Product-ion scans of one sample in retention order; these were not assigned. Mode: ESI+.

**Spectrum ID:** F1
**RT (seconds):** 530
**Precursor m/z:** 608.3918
mz                 Relative intensity
-------------------------------------
86.0965            4
124.9999           5
184.0736           100
185.0798           4
608.3929           44

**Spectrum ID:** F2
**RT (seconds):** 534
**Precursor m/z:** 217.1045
mz                 Relative intensity
-------------------------------------
127.9834           6
133.9695           5
134.9664           5
135.9274           13
147.0450           3
147.0832           4
149.0846           9
150.9321           5
155.9691           4
173.1139           6
174.9511           6
174.9786           7
176.9749           4
177.0163           6
192.9881           4
194.1296           7
217.1057           100

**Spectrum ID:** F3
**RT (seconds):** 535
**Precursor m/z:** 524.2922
mz                 Relative intensity
-------------------------------------
104.1080           8
125.0040           10
142.0332           5
153.0365           4
162.0234           5
184.0733           100
185.0741           9
224.0959           3
250.1665           3
295.8737           4
308.0898           5
366.9366           3
399.2525           3
406.2033           3
423.1893           3
443.9879           4
450.7499           4
450.8150           3
451.2635           13
451.7593           4
490.4957           4
499.9888           5
507.5045           3
510.4630           3
521.3194           3
522.2742           3
522.3602           22
524.2890           47

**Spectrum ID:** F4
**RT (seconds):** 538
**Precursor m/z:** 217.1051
mz                 Relative intensity
-------------------------------------
91.0555            6
92.0586            5
133.9278           13
153.0133           5
159.0999           5
161.0700           11
174.9678           9
176.9758           4
177.0030           7
190.1289           8
192.9684           6
195.0005           3
195.1062           8
210.2196           4
212.9937           5
217.1044           100

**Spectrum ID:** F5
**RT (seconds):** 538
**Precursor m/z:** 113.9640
mz                 Relative intensity
-------------------------------------
74.9391            10
85.9922            18
90.0028            19
90.9476            17
91.0011            85
99.0064            18
99.9987            15
100.9421           17
107.0236           24
108.0118           19
113.9629           100

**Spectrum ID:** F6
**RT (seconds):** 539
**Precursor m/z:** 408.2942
mz                 Relative intensity
-------------------------------------
95.0884            39
109.1035           44
111.1126           22
121.0992           28
131.9845           14
136.0438           100
136.9231           16
137.1346           56
147.1170           14
149.1367           23
161.1338           15
163.0195           27
163.1465           21
170.9323           17
177.0362           24
184.0743           88
185.0840           17
203.1766           16
205.1966           29
248.0663           17
273.2582           28
281.0764           20
323.1475           15
341.1129           14
341.1759           39
373.1067           14
383.1836           16
406.2323           21

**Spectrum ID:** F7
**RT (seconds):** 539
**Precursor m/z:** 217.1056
mz                 Relative intensity
-------------------------------------
85.0279            9
99.1024            7
127.9991           8
133.9317           9
144.9521           4
154.0162           12
156.9278           6
158.0313           5
176.0913           6
192.9544           8
194.9808           6
212.9982           5
217.1045           100

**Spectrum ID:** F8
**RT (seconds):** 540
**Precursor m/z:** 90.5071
mz                 Relative intensity
-------------------------------------
77.9964            6
78.9992            32
87.0042            100
88.0040            62
88.0258            23

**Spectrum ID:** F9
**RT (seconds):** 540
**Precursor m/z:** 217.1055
mz                 Relative intensity
-------------------------------------
80.9443            12
113.0572           14
133.9298           35
135.9275           14
139.9885           7
148.9050           6
149.0033           6
149.0792           12
150.9070           14
153.9362           7
184.8216           7
194.0348           5
213.9058           8
217.1077           100

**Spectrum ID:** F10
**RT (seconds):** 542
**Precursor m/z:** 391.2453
mz                 Relative intensity
-------------------------------------
86.0062            4
86.0971            5
95.0839            5
125.0023           6
131.0918           3
135.1199           4
147.1180           4
166.0624           3
182.1536           12
184.0749           100
185.0771           10
198.9901           4
200.9740           4
208.1695           8
240.0354           4
330.1844           3
347.8373           3
368.1633           3
371.2659           9
371.7581           5
391.2476           88

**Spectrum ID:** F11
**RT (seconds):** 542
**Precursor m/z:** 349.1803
mz                 Relative intensity
-------------------------------------
117.0735           6
126.0305           7
158.0209           5
182.8696           7
188.0234           7
195.1222           8
199.1492           6
202.1636           6
220.0623           6
227.1982           8
240.9651           6
261.1814           7
264.2697           7
266.1012           7
276.9070           8
276.9340           7
281.0888           8
283.1043           7
289.2246           6
293.1028           11
299.0518           7
306.1041           6
306.9746           6
308.2260           7
329.2861           5
343.2837           7
347.2482           5
349.1775           100

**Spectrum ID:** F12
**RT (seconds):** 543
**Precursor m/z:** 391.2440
mz                 Relative intensity
-------------------------------------
125.0014           5
155.0195           4
184.0742           95
185.0697           4
208.1688           10
223.0650           9
225.0387           3
226.0509           3
260.1627           5
264.1996           6
282.2010           3
322.9489           3
348.8213           3
351.1081           3
359.1402           3
366.8855           3
371.2691           8
391.2446           100

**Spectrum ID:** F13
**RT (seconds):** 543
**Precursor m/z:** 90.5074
mz                 Relative intensity
-------------------------------------
79.0240            12
83.9966            8
87.0046            100
88.0037            9

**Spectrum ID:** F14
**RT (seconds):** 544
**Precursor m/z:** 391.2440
mz                 Relative intensity
-------------------------------------
85.1026            4
124.9996           12
135.1184           4
156.8012           4
182.2263           5
184.0734           100
185.0756           12
198.1045           6
207.0314           8
208.1693           7
209.0282           8
216.8611           4
223.0628           11
224.0650           4
225.0427           9
234.9970           4
238.1273           6
239.1557           6
282.2064           8
298.0752           4
299.0688           5
300.0657           6
300.8419           4
355.0594           6
371.2640           11
380.1227           5
389.1694           7
391.2458           67

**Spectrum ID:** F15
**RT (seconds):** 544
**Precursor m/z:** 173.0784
mz                 Relative intensity
-------------------------------------
102.9506           9
126.9708           8
130.9347           7
140.9955           11
143.9429           5
149.9626           5
151.9390           7
154.9633           8
173.0786           100

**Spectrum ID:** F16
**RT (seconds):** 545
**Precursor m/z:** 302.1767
mz                 Relative intensity
-------------------------------------
86.0975            25
118.9196           25
118.9975           11
124.9982           28
125.9980           11
135.9227           11
136.9302           20
156.9084           11
166.0612           11
167.0437           23
181.0261           14
184.0742           75
185.0751           13
189.0766           11
198.9718           10
212.2356           15
236.9006           13
240.1003           100
244.0216           12
282.1608           37
283.1823           15
291.1679           79
291.2184           21
291.6823           21
292.1740           11
297.1692           10
299.6735           17
300.3130           14

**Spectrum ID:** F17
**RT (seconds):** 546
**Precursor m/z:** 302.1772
mz                 Relative intensity
-------------------------------------
104.0720           7
112.9928           14
125.0008           17
139.9915           6
154.9385           11
162.9474           32
166.0612           12
167.0461           14
180.9552           14
181.0247           9
184.0739           76
190.9292           9
199.9807           8
224.1016           6
238.1250           11
239.9745           6
240.0670           8
240.0995           45
241.1039           8
254.7758           6
261.1486           6
280.1716           7
281.9056           6
281.9554           10
282.1617           33
282.8772           8
290.8677           6
291.1680           100

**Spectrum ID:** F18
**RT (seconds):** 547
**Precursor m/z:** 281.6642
mz                 Relative intensity
-------------------------------------
112.9892           12
125.0019           21
131.0065           16
136.9320           30
154.9422           11
156.8926           9
162.9275           12
162.9524           13
165.0105           13
167.0519           10
168.9520           10
174.9043           13
176.8749           10
180.9633           13
184.0725           100
193.1236           9
193.7781           9
211.9383           11
213.8907           9
240.0986           53
241.1033           22
252.9404           13
259.9028           12
261.1355           11

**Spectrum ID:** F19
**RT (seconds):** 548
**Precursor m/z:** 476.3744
mz                 Relative intensity
-------------------------------------
85.0297            11
88.0296            3
109.1015           4
144.1007           7
171.1199           4
184.0814           3
203.1783           4
219.1613           3
223.9573           6
246.1227           4
247.0335           5
253.1271           6
296.9842           4
312.7474           4
326.0178           4
333.8523           4
373.8454           3
399.1436           4
418.2809           3
419.1947           5
432.8044           3
434.1925           4
434.7062           3
435.2530           4
464.7268           4
473.3291           7
474.3531           4
476.3716           100

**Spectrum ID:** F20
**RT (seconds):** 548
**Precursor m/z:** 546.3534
mz                 Relative intensity
-------------------------------------
86.0948            9
119.0883           5
130.0477           4
140.1171           3
146.9820           16
179.0488           10
184.0730           35
207.9973           5
308.0948           12
310.1003           4
315.7077           4
341.3026           27
394.7773           4
401.7347           4
441.2385           5
464.2785           5
487.2825           15
488.2900           6
508.1437           4
520.4863           4
537.2500           4
537.3132           9
537.7812           5
538.3078           5
543.3464           14
543.8464           5
544.3286           5
546.3568           100

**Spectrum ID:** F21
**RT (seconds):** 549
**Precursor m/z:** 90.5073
mz                 Relative intensity
-------------------------------------
77.9983            29
78.9994            16
82.9978            14
87.0044            100
88.0060            28
88.8954            5

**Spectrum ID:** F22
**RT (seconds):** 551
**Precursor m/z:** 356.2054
mz                 Relative intensity
-------------------------------------
88.0775            9
132.9801           6
142.0334           23
159.0355           6
173.0240           10
184.0330           9
184.0730           75
195.1174           8
208.0425           8
214.0699           8
216.9965           10
218.2157           6
223.0739           9
240.0993           12
245.9366           7
310.8889           6
311.3168           11
313.2215           8
321.2774           7
333.1086           15
333.2038           8
334.1440           13
338.8439           7
339.1766           4
354.3039           7
356.2039           100

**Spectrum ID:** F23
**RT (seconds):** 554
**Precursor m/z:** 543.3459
mz                 Relative intensity
-------------------------------------
86.0974            8
104.1072           62
105.1100           3
146.9816           13
162.9464           4
184.0744           5
341.3062           23
487.2802           100
488.2838           19
506.3615           11
543.3468           72

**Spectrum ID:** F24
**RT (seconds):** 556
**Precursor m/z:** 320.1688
mz                 Relative intensity
-------------------------------------
85.1016            86
86.0947            33
95.0847            37
104.1071           70
111.1245           58
112.9916           44
124.9949           34
139.0332           47
149.0353           45
150.9400           34
178.0520           33
184.0758           56
185.0788           45
223.0000           42
239.9935           41
240.0988           53
248.1013           53
261.9910           33
273.0036           100
282.1668           93
291.1658           59
296.0562           69
305.2763           36
309.1566           62
309.6654           71
314.0299           74
316.0259           41

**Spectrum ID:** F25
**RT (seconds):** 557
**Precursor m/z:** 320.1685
mz                 Relative intensity
-------------------------------------
96.0419            24
99.0795            32
99.1140            35
104.1069           22
109.1045           26
129.0878           29
150.9774           30
154.9071           23
162.9425           29
166.9665           23
167.0421           34
180.9374           37
184.0745           35
212.9725           22
216.9784           26
224.0972           31
240.0995           100
256.0220           27
259.9992           56
265.2580           23
274.0242           26
298.1599           47
299.6741           63
302.1931           29
305.1384           29
310.1550           40
314.0219           24
317.3863           27

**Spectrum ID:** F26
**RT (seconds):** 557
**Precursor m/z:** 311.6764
mz                 Relative intensity
-------------------------------------
81.0716            88
95.0841            48
104.1067           49
105.1099           32
166.0285           35
185.0770           47
195.0315           41
196.9312           46
209.1901           53
228.9888           36
236.9662           33
237.9951           51
240.1033           83
252.9567           50
254.0327           37
256.0051           91
256.0229           91
267.2661           81
269.0117           36
285.9610           40
289.1649           45
291.1696           100
292.1829           50
299.1628           65
299.6732           52
307.6707           65
309.6654           52
311.6760           45

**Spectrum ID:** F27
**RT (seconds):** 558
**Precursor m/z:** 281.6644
mz                 Relative intensity
-------------------------------------
80.9468            25
83.0865            26
88.0430            31
90.9416            48
118.9230           25
131.0206           29
134.9537           34
136.9326           100
149.0179           30
154.9443           27
155.0010           23
158.0374           34
162.9541           32
164.9450           23
167.0450           35
168.9620           26
184.0721           80
192.9583           70
205.9338           23
207.0738           29
207.1065           23
211.9758           24
228.9817           38
241.2607           31
244.2887           60
259.8944           27
265.2610           51

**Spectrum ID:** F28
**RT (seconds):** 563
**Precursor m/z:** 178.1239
mz                 Relative intensity
-------------------------------------
116.9966           7
119.0511           11
135.0328           4
135.9286           12
163.9967           9
178.1206           100

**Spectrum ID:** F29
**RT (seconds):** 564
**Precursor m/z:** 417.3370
mz                 Relative intensity
-------------------------------------
93.0721            13
109.0672           16
109.1032           11
145.1271           10
151.0727           30
184.0732           12
187.0998           8
192.9662           8
195.1224           9
205.1162           8
210.9459           7
229.9490           7
243.2082           6
253.1907           13
259.1054           6
272.2234           13
273.2233           15
293.2190           7
299.2391           6
359.1099           8
362.1251           8
365.1813           8
367.1945           23
400.3294           8
414.7476           12
415.2420           8
415.3243           7
417.3369           100

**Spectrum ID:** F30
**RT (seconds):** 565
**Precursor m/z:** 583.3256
mz                 Relative intensity
-------------------------------------
83.0844            6
85.1024            7
97.1025            9
98.9506            4
124.9996           7
142.0798           4
151.1476           5
155.0114           91
155.1772           6
179.0488           5
183.1051           4
184.0728           32
267.2749           7
299.0569           6
308.0960           11
317.0664           18
341.3043           100
342.3070           23
349.0984           5
421.2711           34
422.2766           6
429.3116           10
430.3277           6
509.2474           5
515.7906           4
565.3218           27
581.3062           5
583.3223           73

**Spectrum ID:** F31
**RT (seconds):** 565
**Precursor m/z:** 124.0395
mz                 Relative intensity
-------------------------------------
80.0497            5
116.9725           3
124.0397           100

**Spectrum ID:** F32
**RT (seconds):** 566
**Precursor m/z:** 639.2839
mz                 Relative intensity
-------------------------------------
131.0733           4
154.9434           7
182.0742           4
183.0484           4
184.0757           79
185.0757           8
210.9700           13
225.1184           5
252.1495           4
298.9872           8
317.0045           8
325.9685           4
328.8865           4
337.2629           5
341.3111           7
419.9152           6
422.2013           5
459.2222           7
459.7140           7
477.2270           23
478.2402           9
495.2391           7
583.2593           8
588.2763           4
623.1937           5
636.4288           5
637.3913           4
639.2843           100

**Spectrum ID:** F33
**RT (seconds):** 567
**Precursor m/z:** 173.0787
mz                 Relative intensity
-------------------------------------
121.0239           9
131.9498           10
132.9588           8
133.9353           9
134.9944           8
148.9428           8
150.9706           6
173.0791           100

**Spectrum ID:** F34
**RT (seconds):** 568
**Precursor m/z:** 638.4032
mz                 Relative intensity
-------------------------------------
125.0005           3
184.0737           100
185.0764           4
262.9619           4
379.1057           4
459.2178           4
477.2291           8
636.4214           22
638.4023           59

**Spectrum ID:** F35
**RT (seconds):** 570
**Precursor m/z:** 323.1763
mz                 Relative intensity
-------------------------------------
99.9877            2
136.9344           2
163.0486           2
183.1174           2
193.0824           2
207.0683           2
221.0821           2
224.0668           8
238.0777           2
246.0961           2
247.0906           23
247.8065           2
247.8568           2
263.1013           2
265.0958           46
266.1030           8
267.1012           2
280.1221           40
281.1303           28
282.1376           4
283.1301           2
292.1431           2
300.8652           2
305.2168           2
321.1613           2
321.1928           2
321.2361           7
323.1776           100

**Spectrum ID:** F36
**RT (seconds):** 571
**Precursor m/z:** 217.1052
mz                 Relative intensity
-------------------------------------
129.0712           8
133.9587           5
156.8923           6
158.0176           8
164.9796           5
173.9590           7
174.9589           3
175.9559           7
196.1113           7
215.2041           5
217.1045           100

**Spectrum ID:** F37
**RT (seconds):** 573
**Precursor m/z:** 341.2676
mz                 Relative intensity
-------------------------------------
95.0878            3
107.0864           5
109.1096           4
117.9621           3
121.1047           3
154.9879           3
163.0773           4
179.8556           5
195.1387           3
200.9173           3
212.9262           4
225.0677           3
228.0956           3
240.2696           8
251.0503           3
258.9460           3
274.8334           3
275.9003           5
276.9813           4
282.2786           3
286.2868           3
317.9948           3
322.2413           5
325.2136           3
329.1549           5
336.0122           4
338.1636           3
341.2659           100

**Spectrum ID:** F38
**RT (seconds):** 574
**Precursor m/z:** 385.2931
mz                 Relative intensity
-------------------------------------
143.0813           9
166.0608           9
184.0739           8
185.0751           17
196.0275           8
214.9763           8
216.9248           10
225.0426           10
236.9932           9
237.7841           10
238.9598           9
255.1189           8
274.9488           8
284.1389           12
298.8111           8
312.0481           8
322.2637           9
323.2461           10
339.3408           11
343.1270           10
350.3040           10
355.0964           9
363.1550           9
368.2727           8
376.7141           9
383.2450           16
383.2792           8
385.2949           100

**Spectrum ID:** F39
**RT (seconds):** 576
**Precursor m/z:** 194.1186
mz                 Relative intensity
-------------------------------------
83.0209            11
111.9466           4
124.0295           10
133.9469           11
135.0460           48
135.9221           8
141.9816           7
169.9925           11
177.0786           8
194.1196           100

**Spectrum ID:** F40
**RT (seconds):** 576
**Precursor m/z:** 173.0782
mz                 Relative intensity
-------------------------------------
99.9814            10
126.9654           6
130.9609           8
131.0860           10
131.9268           8
131.9981           6
133.9278           19
144.9790           5
173.0805           100

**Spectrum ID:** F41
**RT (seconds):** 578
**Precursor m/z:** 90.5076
mz                 Relative intensity
-------------------------------------
79.0008            54
81.9331            22
83.9958            29
87.0042            65
88.0042            100
89.0053            19

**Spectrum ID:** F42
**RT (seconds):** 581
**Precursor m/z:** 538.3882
mz                 Relative intensity
-------------------------------------
83.1045            12
86.0953            6
97.1028            8
104.1128           8
125.0008           13
179.0474           15
183.0307           8
184.0742           84
186.0894           7
203.0073           7
254.9228           6
277.1862           6
356.3227           9
367.1718           6
367.2003           6
370.0470           6
394.0011           7
410.0262           6
411.0566           9
425.0973           7
452.1906           6
469.2863           6
472.2798           13
477.2989           6
509.3108           9
520.3828           8
529.9921           7
538.3812           100

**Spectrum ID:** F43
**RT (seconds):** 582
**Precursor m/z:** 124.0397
mz                 Relative intensity
-------------------------------------
78.0240            2
80.0485            4
81.9615            1
113.9657           6
115.9621           3
116.9745           3
124.0391           100

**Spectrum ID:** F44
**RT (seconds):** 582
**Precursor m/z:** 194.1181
mz                 Relative intensity
-------------------------------------
135.0439           19
150.9411           15
152.9709           20
172.9852           13
175.0976           9
194.1155           100

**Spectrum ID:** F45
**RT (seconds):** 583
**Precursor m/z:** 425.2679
mz                 Relative intensity
-------------------------------------
80.9446            13
85.0281            32
88.0401            21
132.0182           16
164.0826           13
165.1658           13
184.0789           17
190.9629           12
191.0463           16
250.9745           14
255.0596           14
279.0800           13
285.2849           17
316.2103           14
337.1557           14
338.9009           13
339.1640           13
340.6821           16
343.2876           13
364.9095           16
371.7753           24
372.2305           14
375.3596           16
376.1403           13
384.1696           16
395.2368           18
422.7938           21
425.2697           100

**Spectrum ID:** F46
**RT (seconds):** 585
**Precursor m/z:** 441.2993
mz                 Relative intensity
-------------------------------------
89.0618            5
111.0757           4
144.1039           3
160.1181           3
184.0700           7
190.9923           3
213.1581           3
216.8507           3
237.1863           3
273.9612           3
297.2825           3
316.9880           3
329.1163           4
337.2201           3
340.3256           3
350.1227           3
371.2778           3
372.2645           3
381.2968           3
398.2044           3
400.2230           3
409.7600           5
410.2736           6
414.7525           3
416.1742           3
417.8172           3
418.8399           3
441.2986           100

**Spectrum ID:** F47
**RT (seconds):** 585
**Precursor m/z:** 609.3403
mz                 Relative intensity
-------------------------------------
118.9707           3
121.0640           4
133.0883           3
140.0374           4
184.0737           40
185.0768           3
213.1407           4
308.0865           6
309.8630           4
342.3024           4
345.1429           3
380.1259           5
425.2669           4
425.3239           10
436.9592           4
449.3178           4
454.8120           4
474.5450           3
475.4159           5
479.3400           4
506.1327           4
508.9303           3
524.5468           5
543.6929           4
560.1404           4
588.8599           5
606.2683           3
609.3408           100

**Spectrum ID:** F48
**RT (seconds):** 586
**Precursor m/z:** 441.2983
mz                 Relative intensity
-------------------------------------
96.0907            4
121.0280           4
124.9968           4
131.0884           3
154.9979           4
178.1703           5
194.0262           5
211.8891           3
221.0688           7
275.0549           4
315.8044           3
318.0364           4
319.1985           7
320.1968           4
337.1969           9
367.1794           3
380.9209           4
390.2703           4
393.7513           5
398.7522           4
411.1869           4
412.3025           5
412.7780           6
413.2643           5
423.2826           4
439.2493           5
439.3294           4
441.2984           100

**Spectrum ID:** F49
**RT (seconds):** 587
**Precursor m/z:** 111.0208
mz                 Relative intensity
-------------------------------------
77.9986            51
83.9915            10
87.0039            88
88.0040            97
88.0246            8
89.0062            27
90.0128            16
91.0051            14
96.0111            16
97.0109            100
98.0028            30
99.0138            22
100.0118           54
101.0125           16
106.8760           6
108.0185           11
109.0200           16

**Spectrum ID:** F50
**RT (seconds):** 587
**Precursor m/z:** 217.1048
mz                 Relative intensity
-------------------------------------
81.0660            4
83.0875            5
95.0847            6
107.0849           4
131.0011           19
133.9321           6
135.0031           4
140.0015           3
149.0060           12
149.1273           5
156.1283           3
169.9538           6
174.9954           6
176.9479           3
197.1199           16
197.9765           3
201.1100           3
205.0856           2
206.1217           16
217.1040           100

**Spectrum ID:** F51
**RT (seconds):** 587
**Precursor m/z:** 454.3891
mz                 Relative intensity
-------------------------------------
85.0285            19
112.9921           3
136.9322           3
144.1013           4
147.9458           3
154.9829           3
177.0502           3
184.0716           4
188.9577           3
203.1002           3
213.1115           3
219.1720           3
221.1230           3
283.2646           4
316.9914           4
337.2083           5
341.1858           3
350.6908           3
395.3228           7
411.2186           5
412.7311           3
422.6954           4
423.7516           3
431.2549           3
434.2948           3
436.3693           3
451.3130           3
454.3924           100

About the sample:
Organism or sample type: Mus musculus
Acquired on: Bruker impact HD (Q-TOF)
Study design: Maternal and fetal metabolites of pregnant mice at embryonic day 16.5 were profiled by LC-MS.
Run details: time: embryonic day 16.5
Dataset: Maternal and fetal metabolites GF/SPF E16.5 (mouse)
